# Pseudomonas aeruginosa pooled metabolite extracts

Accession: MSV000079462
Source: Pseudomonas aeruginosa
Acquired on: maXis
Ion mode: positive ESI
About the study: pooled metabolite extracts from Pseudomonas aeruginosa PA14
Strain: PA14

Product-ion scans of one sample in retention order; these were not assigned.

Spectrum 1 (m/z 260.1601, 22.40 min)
mz:175.0629 ab:100

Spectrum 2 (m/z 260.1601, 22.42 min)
mz:175.0628 ab:100

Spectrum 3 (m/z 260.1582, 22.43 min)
mz:175.0627 ab:100
mz:176.0676 ab:13

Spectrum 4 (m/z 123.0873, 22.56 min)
mz:82.0651 ab:21
mz:106.0654 ab:32
mz:107.0733 ab:100
mz:121.0889 ab:35

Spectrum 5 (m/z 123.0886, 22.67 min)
mz:82.0651 ab:4
mz:106.0650 ab:6
mz:107.0731 ab:16
mz:121.0883 ab:4
mz:123.0919 ab:100

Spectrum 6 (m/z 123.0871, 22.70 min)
mz:82.0652 ab:39
mz:106.0650 ab:41
mz:107.0729 ab:100
mz:121.0885 ab:30

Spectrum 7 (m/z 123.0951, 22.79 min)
mz:82.0650 ab:4
mz:106.0654 ab:5
mz:107.0729 ab:15
mz:121.0884 ab:6
mz:123.0919 ab:100

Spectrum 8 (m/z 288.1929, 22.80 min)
mz:175.0629 ab:6
mz:186.0558 ab:1
mz:286.1806 ab:11
mz:288.1968 ab:100

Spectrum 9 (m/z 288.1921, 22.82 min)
mz:175.0629 ab:54
mz:186.0551 ab:17
mz:286.1806 ab:100

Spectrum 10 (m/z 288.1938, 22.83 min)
mz:175.0626 ab:5
mz:186.0550 ab:2
mz:286.1805 ab:12
mz:288.1963 ab:100

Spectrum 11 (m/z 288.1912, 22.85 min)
mz:175.0627 ab:53
mz:186.0547 ab:14
mz:286.1801 ab:100

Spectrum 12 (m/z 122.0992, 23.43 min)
mz:82.0650 ab:3
mz:106.0654 ab:6
mz:107.0731 ab:12
mz:120.0816 ab:2
mz:122.0967 ab:100

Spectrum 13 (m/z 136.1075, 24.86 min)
mz:121.0887 ab:100
mz:122.0841 ab:12
mz:134.0969 ab:25

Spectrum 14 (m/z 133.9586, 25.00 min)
mz:121.0887 ab:100

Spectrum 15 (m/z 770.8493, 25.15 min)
mz:90.9767 ab:5
mz:158.9641 ab:16
mz:226.9521 ab:100
mz:294.9393 ab:6
mz:362.9274 ab:11

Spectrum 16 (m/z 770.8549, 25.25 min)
mz:90.9769 ab:5
mz:158.9643 ab:17
mz:226.9518 ab:100
mz:294.9413 ab:6
mz:362.9266 ab:10

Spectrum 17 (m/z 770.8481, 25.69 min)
mz:158.9646 ab:16
mz:226.9519 ab:100
mz:294.9401 ab:5
mz:362.9268 ab:11
mz:430.9172 ab:5

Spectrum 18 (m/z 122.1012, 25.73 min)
mz:79.0541 ab:16
mz:82.0651 ab:22
mz:106.0651 ab:34
mz:107.0728 ab:100

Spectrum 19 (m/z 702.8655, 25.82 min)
mz:90.9768 ab:7
mz:158.9641 ab:23
mz:226.9519 ab:100
mz:362.9266 ab:5

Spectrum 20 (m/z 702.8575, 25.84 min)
mz:90.9765 ab:10
mz:158.9641 ab:24
mz:226.9518 ab:100
mz:294.9384 ab:6

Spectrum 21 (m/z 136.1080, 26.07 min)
mz:120.0807 ab:13
mz:121.0887 ab:100
mz:122.0841 ab:15
mz:134.0967 ab:28

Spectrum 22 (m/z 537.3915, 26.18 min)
mz:90.9764 ab:2
mz:129.9874 ab:13
mz:158.9640 ab:4
mz:197.9752 ab:4
mz:226.9514 ab:2
mz:265.9616 ab:3
mz:537.3961 ab:100

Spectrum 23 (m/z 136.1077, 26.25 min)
mz:120.0806 ab:13
mz:121.0886 ab:100
mz:122.0845 ab:12
mz:134.0962 ab:25

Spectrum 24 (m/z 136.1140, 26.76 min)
mz:120.0806 ab:4
mz:121.0887 ab:44
mz:122.0844 ab:5
mz:134.0962 ab:10
mz:136.1122 ab:100

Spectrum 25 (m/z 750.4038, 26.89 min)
mz:226.9512 ab:5
mz:709.3811 ab:100
mz:710.3847 ab:39
mz:711.3807 ab:45
mz:712.3842 ab:13

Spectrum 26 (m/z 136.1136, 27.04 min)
mz:120.0808 ab:5
mz:121.0885 ab:43
mz:122.0839 ab:5
mz:134.0958 ab:10
mz:136.1121 ab:100

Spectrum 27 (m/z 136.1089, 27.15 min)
mz:120.0805 ab:5
mz:121.0885 ab:42
mz:122.0840 ab:5
mz:134.0961 ab:9
mz:136.1120 ab:100

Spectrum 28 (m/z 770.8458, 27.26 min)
mz:90.9768 ab:6
mz:158.9641 ab:15
mz:226.9517 ab:100
mz:294.9391 ab:5
mz:362.9269 ab:10
mz:430.9143 ab:6
